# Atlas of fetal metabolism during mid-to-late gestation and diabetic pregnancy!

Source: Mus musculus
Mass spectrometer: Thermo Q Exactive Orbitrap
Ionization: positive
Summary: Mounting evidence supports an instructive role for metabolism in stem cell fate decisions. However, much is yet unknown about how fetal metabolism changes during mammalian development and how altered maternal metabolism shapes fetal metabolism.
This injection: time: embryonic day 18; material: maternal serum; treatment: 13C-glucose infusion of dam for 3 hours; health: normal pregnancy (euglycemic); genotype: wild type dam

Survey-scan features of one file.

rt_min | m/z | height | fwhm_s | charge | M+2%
8.48 | 542.131 | 1.9e4 | 19 | - | -
8.48 | 393.056 | 1.8e4 | 19 | - | -
8.53 | 326.126 | 1.9e5 | 18 | 1 | -
8.53 | 212.043 | 1.8e5 | 15 | - | -
8.53 | 523.070 | 1.8e5 | 18 | 1 | -
8.53 | 176.066 | 1.7e5 | 15 | - | -
8.53 | 122.027 | 1.6e5 | 64 | - | -
8.53 | 332.146 | 1.1e5 | 18 | - | -
8.53 | 541.081 | 9.6e4 | 25 | 1 | -
8.53 | 168.029 | 9.5e4 | 16 | - | -
8.53 | 571.067 | 9.4e4 | 18 | - | -
8.53 | 212.011 | 8.4e4 | 46 | - | -
8.53 | 377.145 | 6.6e4 | 15 | - | -
8.53 | 122.081 | 6.2e4 | 37 | - | -
8.53 | 231.097 | 6.1e4 | 13 | - | -
8.53 | 505.048 | 5.6e4 | 13 | - | -
8.53 | 617.178 | 4.2e4 | 34 | - | -
8.53 | 158.154 | 3.8e4 | 37 | - | -
8.53 | 212.136 | 3.2e4 | 25 | - | -
8.58 | 371.186 | 1.7e5 | 28 | - | -
8.58 | 212.060 | 1.2e5 | 43 | - | -
8.58 | 109.076 | 1.2e5 | 18 | - | -
8.58 | 315.098 | 5.7e4 | 31 | - | -
8.58 | 191.066 | 5.2e4 | 18 | - | -
8.58 | 240.142 | 5.1e4 | 44 | - | -
8.58 | 315.136 | 4.9e4 | 34 | - | -
8.58 | 175.082 | 4.8e4 | 12 | - | -
8.63 | 323.180 | 1.3e5 | 15 | - | -
8.63 | 212.175 | 1.0e5 | 37 | - | -
8.63 | 685.199 | 7.9e4 | 22 | - | -
8.63 | 683.062 | 7.6e4 | 18 | - | -
8.63 | 329.201 | 7.0e4 | 15 | - | -
8.63 | 315.225 | 5.3e4 | 31 | - | -
8.63 | 124.097 | 2.6e4 | 31 | - | -
8.68 | 309.165 | 3.3e5 | 21 | - | -
8.68 | 315.185 | 1.9e5 | 15 | - | -
8.68 | 400.144 | 1.9e5 | 15 | - | -
8.68 | 212.127 | 9.4e4 | 58 | - | -
8.68 | 507.052 | 8.7e4 | 18 | - | -
8.68 | 837.087 | 8.2e4 | 12 | - | -
8.68 | 672.069 | 7.1e4 | 18 | - | -
8.73 | 471.005 | 4.9e4 | 44 | - | -
8.73 | 219.174 | 4.7e4 | 44 | - | -
8.78 | 73.453 | 2.9e5 | 15 | - | -
8.78 | 826.099 | 2.6e5 | 18 | 2 | -
8.78 | 818.611 | 1.5e5 | 21 | 2 | -
8.78 | 371.074 | 1.3e5 | 37 | - | -
8.83 | 142.026 | 2.6e5 | 15 | - | -
8.83 | 330.961 | 1.9e5 | 18 | - | -
8.83 | 276.155 | 1.6e5 | 12 | - | -
8.83 | 263.086 | 1.4e5 | 27 | - | -
8.83 | 97.992 | 1.3e5 | 30 | - | -
8.83 | 271.570 | 1.2e5 | 52 | - | -
8.83 | 472.063 | 9.7e4 | 15 | - | -
8.83 | 293.175 | 9.0e4 | 15 | - | -
8.83 | 125.985 | 7.4e4 | 12 | - | -
8.88 | 192.050 | 2.3e5 | 15 | - | -
8.88 | 88.039 | 1.2e5 | 18 | - | -
8.88 | 271.023 | 6.6e4 | 12 | - | -
8.88 | 410.017 | 5.6e4 | 15 | - | -
8.94 | 331.005 | 3.1e5 | 43 | - | -
8.94 | 331.087 | 2.6e5 | 24 | - | -
8.94 | 339.034 | 2.5e5 | 40 | - | -
8.94 | 623.133 | 1.1e5 | 40 | - | -
8.98 | 710.069 | 3.2e5 | 21 | 2 | -
8.98 | 287.054 | 2.7e5 | 36 | - | -
8.98 | 247.092 | 2.5e5 | 37 | - | -
8.98 | 331.076 | 1.8e5 | 36 | - | -
8.98 | 370.531 | 1.1e5 | 30 | - | -
8.98 | 992.119 | 1.1e5 | 33 | - | -
8.98 | 451.002 | 9.5e4 | 12 | - | -
8.98 | 77.801 | 9.1e4 | 33 | - | -
8.98 | 140.000 | 8.2e4 | 36 | - | -
8.98 | 310.070 | 7.9e4 | 30 | - | -
8.98 | 132.059 | 7.1e4 | 36 | - | -
9.04 | 545.050 | 3.2e5 | 18 | 2 | -
9.04 | 331.546 | 3.0e5 | 36 | - | -
9.04 | 511.107 | 2.7e5 | 18 | - | -
9.04 | 433.013 | 2.6e5 | 18 | - | -
9.04 | 857.033 | 2.6e5 | 15 | - | -
9.04 | 334.042 | 2.4e5 | 40 | - | -
9.04 | 702.080 | 2.1e5 | 24 | 2 | -
9.04 | 294.236 | 1.9e5 | 40 | - | -
9.04 | 511.020 | 1.8e5 | 15 | - | -
9.04 | 393.044 | 1.8e5 | 36 | - | -
9.04 | 875.086 | 1.5e5 | 21 | 2 | -
9.04 | 348.070 | 1.3e5 | 40 | - | -
9.04 | 293.971 | 1.2e5 | 45 | - | -
9.04 | 114.055 | 9.7e4 | 43 | - | -
9.04 | 391.102 | 8.2e4 | 40 | - | -
9.04 | 515.035 | 7.8e4 | 33 | - | -
9.04 | 472.017 | 7.8e4 | 21 | - | -
9.04 | 246.539 | 6.8e4 | 27 | - | -
9.08 | 293.124 | 3.8e5 | 43 | - | -
9.08 | 293.070 | 3.6e5 | 52 | - | -
9.08 | 82.760 | 2.8e5 | 40 | - | -
9.08 | 166.026 | 1.9e5 | 33 | - | -
9.08 | 328.081 | 1.9e5 | 36 | - | -
9.08 | 867.098 | 1.8e5 | 24 | 1 | -
9.08 | 294.043 | 1.7e5 | 49 | - | -
9.08 | 537.062 | 1.6e5 | 24 | 2 | -
9.08 | 499.059 | 1.5e5 | 40 | - | -
9.08 | 125.985 | 1.3e5 | 27 | - | -
9.08 | 218.984 | 8.9e4 | 12 | - | -
9.13 | 355.010 | 3.6e5 | 40 | - | -
9.13 | 175.031 | 3.5e5 | 36 | - | -
9.13 | 376.063 | 2.6e5 | 40 | - | -
9.13 | 330.965 | 2.5e5 | 27 | - | -
9.13 | 991.118 | 2.3e5 | 39 | - | -
9.13 | 357.007 | 2.2e5 | 40 | - | -
9.13 | 359.006 | 1.5e5 | 43 | - | -
9.13 | 73.564 | 1.4e5 | 30 | - | -
9.13 | 146.043 | 9.1e4 | 43 | - | -
9.13 | 810.622 | 8.7e4 | 34 | - | -
9.13 | 372.148 | 8.7e4 | 39 | - | -
9.13 | 71.789 | 6.9e4 | 18 | - | -
9.13 | 859.108 | 5.8e4 | 28 | - | -
9.19 | 331.070 | 3.0e5 | 40 | - | -
9.19 | 818.109 | 2.7e5 | 21 | 1 | -
9.19 | 465.065 | 2.7e5 | 15 | - | -
9.19 | 293.023 | 2.4e5 | 21 | - | -
9.19 | 187.041 | 2.2e5 | 36 | - | -
9.19 | 331.011 | 1.9e5 | 33 | - | -
9.19 | 649.096 | 1.8e5 | 24 | - | -
9.19 | 74.097 | 1.4e5 | 25 | - | -
9.19 | 132.061 | 1.4e5 | 30 | - | -
9.19 | 507.048 | 1.1e5 | 15 | - | -
9.19 | 330.999 | 1.0e5 | 31 | - | -
9.19 | 669.070 | 9.4e4 | 21 | - | -
9.19 | 867.599 | 9.3e4 | 27 | - | -
9.19 | 400.243 | 8.9e4 | 157 | - | -
9.19 | 128.001 | 7.5e4 | 24 | - | -
9.24 | 71.678 | 2.8e5 | 30 | - | -
9.24 | 323.055 | 2.8e5 | 34 | 2 | -
9.24 | 314.917 | 2.7e5 | 34 | - | -
9.24 | 315.010 | 2.2e5 | 34 | - | -
9.24 | 342.028 | 1.5e5 | 40 | - | -
9.24 | 132.102 | 6.3e4 | 44 | - | -
9.24 | 313.175 | 5.8e4 | 28 | - | -
9.29 | 315.214 | 3.3e5 | 27 | - | -
9.29 | 645.604 | 2.2e5 | 28 | - | -
9.29 | 810.120 | 1.4e5 | 22 | 1 | -
9.34 | 371.074 | 1.1e5 | 28 | - | -
9.34 | 78.766 | 1.0e5 | 31 | - | -
9.34 | 374.103 | 7.9e4 | 28 | - | -
9.34 | 124.087 | 5.8e4 | 92 | - | -
9.34 | 383.216 | 5.7e4 | 22 | - | -
9.39 | 959.162 | 2.0e5 | 28 | 1 | 51
9.39 | 340.181 | 1.3e5 | 16 | - | -
9.39 | 332.092 | 9.6e4 | 46 | - | -
9.39 | 315.030 | 9.0e4 | 19 | - | -
9.39 | 803.132 | 8.2e4 | 19 | - | -
9.39 | 351.012 | 8.0e4 | 25 | - | -
9.39 | 312.174 | 7.8e4 | 19 | - | -
9.39 | 132.062 | 6.6e4 | 16 | - | -
9.44 | 295.149 | 2.3e5 | 25 | 1 | -
9.44 | 301.169 | 1.7e5 | 22 | - | -
9.44 | 637.114 | 1.1e5 | 21 | 2 | -
9.50 | 337.049 | 1.8e5 | 31 | - | -
9.50 | 123.040 | 1.7e5 | 82 | - | -
9.50 | 172.116 | 6.4e4 | 388 | - | -
9.55 | 727.101 | 9.3e4 | 34 | - | -
9.55 | 136.021 | 7.0e4 | 589 | - | -
9.55 | 504.185 | 6.7e4 | 22 | - | -
9.55 | 616.175 | 5.8e4 | 34 | - | -
9.60 | 427.094 | 2.5e5 | 19 | 1 | -
9.60 | 265.111 | 1.8e5 | 29 | - | -
9.60 | 104.119 | 9.7e4 | 16 | - | -
9.60 | 212.130 | 9.5e4 | 29 | - | -
9.60 | 212.061 | 9.2e4 | 31 | - | -
9.60 | 212.177 | 8.7e4 | 48 | - | -
9.60 | 214.098 | 8.5e4 | 41 | - | -
9.60 | 104.135 | 8.3e4 | 16 | - | -
9.60 | 212.014 | 8.1e4 | 25 | - | -
9.60 | 511.020 | 7.4e4 | 13 | - | -
9.60 | 212.086 | 6.8e4 | 23 | - | -
9.60 | 435.025 | 5.7e4 | 13 | - | -
9.60 | 337.013 | 3.8e4 | 20 | - | -
9.60 | 125.071 | 3.5e4 | 51 | - | -
9.60 | 212.074 | 3.4e4 | 16 | - | -
9.65 | 354.040 | 1.5e5 | 23 | 1 | -
9.65 | 451.003 | 5.8e4 | 30 | - | -
9.65 | 163.053 | 5.5e4 | 100 | - | -
9.65 | 122.081 | 4.7e4 | 51 | - | -
9.71 | 429.978 | 1.9e5 | 23 | 1 | 16
9.71 | 309.092 | 1.8e5 | 13 | - | -
9.71 | 434.990 | 9.3e4 | 20 | - | -
9.71 | 370.072 | 8.5e4 | 20 | - | -
9.71 | 447.989 | 5.7e4 | 20 | - | -
9.71 | 221.149 | 5.6e4 | 20 | - | -
9.71 | 278.063 | 3.9e4 | 17 | - | -
9.71 | 452.017 | 3.7e4 | 17 | - | -
9.71 | 378.040 | 3.3e4 | 20 | - | -
9.71 | 146.980 | 2.9e4 | 82 | - | -
9.71 | 261.036 | 2.8e4 | 13 | - | -
9.71 | 529.959 | 1.9e4 | 17 | - | -
9.71 | 329.004 | 1.8e4 | 86 | - | -
9.71 | 149.083 | 1.5e4 | 45 | - | -
9.71 | 176.103 | 1.3e4 | 38 | - | -
9.71 | 159.076 | 1.3e4 | 72 | - | -
9.76 | 273.147 | 1.6e5 | 20 | - | -
9.76 | 527.955 | 1.3e5 | 23 | - | -
9.76 | 212.127 | 7.4e4 | 23 | - | -
9.76 | 201.983 | 5.7e4 | 17 | - | -
9.76 | 212.010 | 5.5e4 | 20 | - | -
9.76 | 625.932 | 5.0e4 | 20 | - | -
9.76 | 315.157 | 4.9e4 | 20 | - | -
9.76 | 492.987 | 3.9e4 | 20 | - | -
9.76 | 456.972 | 3.9e4 | 17 | - | -
9.76 | 549.937 | 3.9e4 | 24 | - | -
9.76 | 300.191 | 3.4e4 | 17 | - | -
9.76 | 158.117 | 2.6e4 | 125 | - | -
9.76 | 219.010 | 2.3e4 | 17 | - | -
9.76 | 723.908 | 2.3e4 | 17 | - | -
9.76 | 148.079 | 2.2e4 | 45 | - | -
9.76 | 146.027 | 1.5e4 | 52 | - | -
9.76 | 213.159 | 1.4e4 | 139 | - | -
9.76 | 346.019 | 1.2e4 | 28 | - | -
9.76 | 227.211 | 1.1e4 | 136 | - | -
9.82 | 250.037 | 1.2e5 | 20 | - | -
9.82 | 191.102 | 5.1e4 | 14 | - | -
9.82 | 305.097 | 2.9e4 | 17 | - | -
9.82 | 647.915 | 2.5e4 | 17 | - | -
9.82 | 277.102 | 2.3e4 | 14 | - | -
9.82 | 231.116 | 1.6e4 | 406 | - | -
9.87 | 304.161 | 2.0e5 | 17 | 1 | -
9.87 | 187.000 | 3.6e4 | 21 | - | -
9.87 | 298.136 | 2.7e4 | 14 | - | -
9.87 | 203.181 | 2.2e4 | 21 | - | -
9.87 | 228.195 | 2.1e4 | 82 | - | -
9.87 | 254.993 | 1.7e4 | 14 | - | -
9.87 | 162.076 | 1.6e4 | 86 | - | -
9.87 | 204.026 | 1.4e4 | 18 | - | -
9.87 | 278.909 | 1.3e4 | 35 | - | -
9.87 | 325.142 | 1.3e4 | 115 | - | -
9.87 | 165.113 | 1.2e4 | 52 | - | -
9.87 | 208.982 | 1.2e4 | 18 | - | -
9.87 | 82.014 | 8.6e3 | 21 | - | -
9.94 | 147.113 | 2.5e5 | 21 | 1 | -
9.94 | 203.159 | 1.6e4 | 18 | - | -
9.94 | 296.258 | 1.3e4 | 69 | - | -
9.94 | 166.086 | 1.3e4 | 89 | - | -
9.94 | 414.883 | 1.2e4 | 28 | - | -
9.94 | 156.102 | 1.2e4 | 72 | - | -
9.99 | 192.050 | 7.7e4 | 18 | - | -
9.99 | 262.139 | 4.3e4 | 14 | - | -
9.99 | 204.147 | 4.3e4 | 18 | - | -
9.99 | 262.906 | 2.6e4 | 25 | - | -
9.99 | 244.033 | 1.8e4 | 31 | - | -
9.99 | 357.933 | 1.5e4 | 28 | - | -
9.99 | 168.123 | 1.5e4 | 136 | - | -
9.99 | 204.123 | 1.4e4 | 79 | - | -
9.99 | 235.080 | 1.3e4 | 52 | - | -
9.99 | 221.017 | 1.3e4 | 31 | - | -
9.99 | 322.964 | 1.2e4 | 25 | - | -
9.99 | 281.938 | 9.3e3 | 14 | - | -
9.99 | 410.030 | 9.2e3 | 21 | - | -
10.05 | 142.948 | 1.5e5 | 31 | - | -
10.05 | 203.006 | 1.2e5 | 41 | 1 | 15
10.05 | 240.924 | 5.1e4 | 28 | - | -
10.05 | 218.984 | 3.8e4 | 34 | - | -
10.05 | 300.983 | 3.7e4 | 38 | - | -
10.05 | 180.086 | 3.4e4 | 78 | - | -
10.05 | 164.930 | 3.2e4 | 21 | - | -
10.05 | 158.922 | 2.4e4 | 28 | - | -
10.05 | 242.999 | 2.3e4 | 28 | - | -
10.05 | 223.954 | 2.0e4 | 21 | - | -
10.05 | 300.891 | 2.0e4 | 25 | - | -
10.05 | 261.120 | 1.9e4 | 31 | - | -
10.05 | 175.119 | 1.4e4 | 21 | - | -
10.05 | 176.092 | 1.4e4 | 93 | - | -
10.05 | 303.920 | 1.3e4 | 14 | - | -
10.05 | 157.080 | 1.3e4 | 31 | - | -
10.05 | 380.857 | 1.2e4 | 21 | - | -
10.05 | 260.010 | 1.1e4 | 21 | - | -
10.05 | 316.960 | 1.1e4 | 25 | - | -
10.05 | 297.961 | 1.0e4 | 24 | - | -
10.05 | 315.185 | 1.0e4 | 14 | - | -
10.05 | 280.983 | 9.0e3 | 18 | - | -
10.05 | 275.091 | 7.1e3 | 14 | - | -
10.11 | 337.123 | 4.6e4 | 21 | - | -
10.11 | 76.040 | 4.5e4 | 84 | - | -
10.11 | 201.972 | 3.9e4 | 31 | - | -
10.11 | 220.925 | 2.7e4 | 28 | - | -
10.11 | 250.050 | 2.6e4 | 45 | - | -
10.11 | 203.183 | 2.3e4 | 21 | - | -
10.11 | 193.094 | 2.2e4 | 28 | - | -
10.11 | 122.006 | 2.1e4 | 28 | - | -
10.11 | 217.950 | 2.1e4 | 25 | - | -
10.11 | 128.953 | 1.3e4 | 14 | - | -
10.11 | 379.915 | 1.3e4 | 21 | - | -
10.11 | 297.916 | 1.2e4 | 18 | - | -
10.11 | 236.072 | 1.1e4 | 21 | - | -
10.11 | 310.168 | 9.0e3 | 14 | - | -
10.11 | 115.095 | 7.5e3 | 34 | - | -
10.17 | 238.037 | 4.0e4 | 21 | - | -
10.17 | 139.050 | 7.3e3 | 83 | - | -
10.23 | 194.066 | 5.8e4 | 21 | - | -
10.23 | 613.157 | 2.7e4 | 14 | - | -
10.23 | 100.086 | 2.2e4 | 28 | - | -
10.23 | 332.054 | 1.2e4 | 21 | - | -
10.23 | 153.091 | 8.7e3 | 116 | - | -
10.23 | 354.284 | 5.7e3 | 38 | - | -
10.28 | 142.938 | 1.4e5 | 28 | - | -
10.28 | 308.090 | 7.1e4 | 87 | - | -
10.28 | 112.087 | 6.1e4 | 44 | - | -
10.28 | 198.943 | 5.7e4 | 35 | - | -
10.28 | 177.039 | 4.3e4 | 24 | - | -
10.28 | 224.978 | 2.4e4 | 10 | - | -
10.28 | 300.973 | 2.3e4 | 17 | - | -
10.28 | 293.156 | 2.3e4 | 14 | - | -
10.28 | 183.965 | 2.2e4 | 24 | - | -
10.28 | 311.199 | 2.0e4 | 28 | - | -
10.28 | 291.049 | 1.4e4 | 18 | - | -
10.28 | 354.025 | 1.4e4 | 21 | - | -
10.28 | 257.168 | 1.0e4 | 58 | - | -
10.28 | 238.180 | 6.9e3 | 31 | - | -
10.28 | 392.286 | 6.0e3 | 28 | - | -
10.34 | 176.961 | 1.0e5 | 28 | - | -
10.34 | 103.087 | 8.7e4 | 24 | - | -
10.34 | 244.023 | 4.9e4 | 24 | - | -
10.34 | 370.097 | 4.2e4 | 17 | - | -
10.34 | 293.042 | 3.7e4 | 14 | - | -
10.34 | 262.887 | 3.4e4 | 24 | - | -
10.34 | 86.060 | 3.3e4 | 38 | - | -
10.34 | 202.997 | 3.3e4 | 24 | - | -
10.34 | 158.912 | 3.1e4 | 24 | - | -
10.34 | 240.905 | 2.7e4 | 21 | - | -
10.34 | 276.964 | 2.4e4 | 17 | - | -
10.34 | 293.111 | 2.2e4 | 21 | - | -
10.34 | 448.908 | 1.9e4 | 21 | - | -
10.34 | 83.086 | 1.8e4 | 31 | - | -
10.34 | 100.139 | 1.5e4 | 24 | - | -
10.34 | 293.119 | 1.3e4 | 17 | - | -
10.34 | 465.947 | 1.1e4 | 17 | - | -
10.34 | 453.862 | 9.9e3 | 17 | - | -
10.34 | 162.112 | 8.5e3 | 44 | - | -
10.34 | 122.060 | 7.6e3 | 69 | - | -
10.40 | 133.028 | 3.2e5 | 21 | - | -
10.40 | 137.983 | 2.1e5 | 24 | - | -
10.40 | 235.950 | 4.3e4 | 21 | - | -
10.40 | 160.060 | 4.3e4 | 24 | - | -
10.40 | 193.988 | 4.3e4 | 31 | - | -
10.40 | 372.925 | 2.2e4 | 17 | - | -
10.40 | 247.092 | 2.1e4 | 21 | - | -
10.40 | 268.950 | 1.8e4 | 14 | - | -
10.40 | 120.957 | 1.7e4 | 17 | - | -
10.40 | 256.927 | 1.7e4 | 21 | - | -
10.40 | 306.026 | 1.6e4 | 17 | - | -
10.40 | 212.081 | 1.6e4 | 41 | - | -
10.40 | 481.902 | 1.5e4 | 14 | - | -
10.40 | 235.092 | 1.4e4 | 24 | - | -
10.40 | 179.009 | 1.4e4 | 17 | - | -
10.40 | 317.990 | 1.3e4 | 17 | - | -
10.40 | 575.985 | 1.2e4 | 14 | - | -
10.40 | 73.274 | 1.1e4 | 17 | - | -
10.40 | 212.136 | 1.1e4 | 41 | - | -
10.40 | 244.117 | 1.0e4 | 79 | - | -
10.40 | 254.938 | 8.7e3 | 24 | - | -
10.40 | 173.081 | 8.4e3 | 34 | - | -
10.40 | 218.138 | 6.9e3 | 24 | - | -
10.40 | 217.988 | 6.8e3 | 14 | - | -
10.40 | 180.102 | 5.9e3 | 17 | - | -
10.45 | 252.976 | 2.5e5 | 21 | - | -
10.45 | 363.014 | 9.3e4 | 14 | - | -
10.45 | 367.970 | 7.0e4 | 21 | - | -
10.45 | 230.995 | 6.9e4 | 17 | - | -
10.45 | 593.002 | 6.8e4 | 14 | - | -
10.45 | 478.008 | 5.3e4 | 14 | - | -
10.45 | 351.102 | 4.8e4 | 21 | - | -
10.45 | 250.017 | 4.5e4 | 17 | - | -
10.45 | 482.964 | 4.5e4 | 14 | - | -
10.45 | 465.924 | 4.4e4 | 14 | - | -
10.45 | 597.957 | 4.3e4 | 14 | - | -
10.45 | 707.995 | 4.0e4 | 14 | - | -
10.45 | 292.963 | 3.4e4 | 21 | - | -
10.45 | 153.957 | 3.1e4 | 21 | - | -
10.45 | 712.950 | 3.0e4 | 14 | - | -
10.45 | 212.174 | 3.0e4 | 21 | - | -
10.45 | 942.938 | 2.9e4 | 14 | - | -
10.45 | 695.911 | 2.8e4 | 14 | - | -
10.45 | 580.917 | 2.3e4 | 14 | - | -
10.45 | 254.972 | 2.2e4 | 17 | - | -
10.45 | 470.879 | 1.7e4 | 14 | - | -
10.45 | 487.919 | 1.7e4 | 14 | - | -
10.45 | 460.991 | 1.6e4 | 14 | - | -
10.45 | 602.912 | 1.6e4 | 14 | - | -
10.45 | 469.034 | 1.5e4 | 14 | - | -
10.45 | 135.023 | 1.4e4 | 14 | - | -
10.45 | 467.922 | 1.4e4 | 14 | - | -
10.45 | 218.974 | 1.3e4 | 24 | - | -
10.45 | 700.866 | 1.3e4 | 14 | - | -
10.45 | 366.908 | 1.2e4 | 14 | - | -
10.45 | 350.931 | 1.1e4 | 14 | - | -
10.45 | 585.873 | 1.0e4 | 14 | - | -
10.45 | 196.080 | 7.4e3 | 55 | - | -
10.52 | 192.050 | 8.4e4 | 17 | 1 | -
10.52 | 257.932 | 7.6e4 | 24 | - | -
10.52 | 371.019 | 5.8e4 | 30 | 1 | -
10.52 | 260.001 | 2.1e4 | 24 | - | -
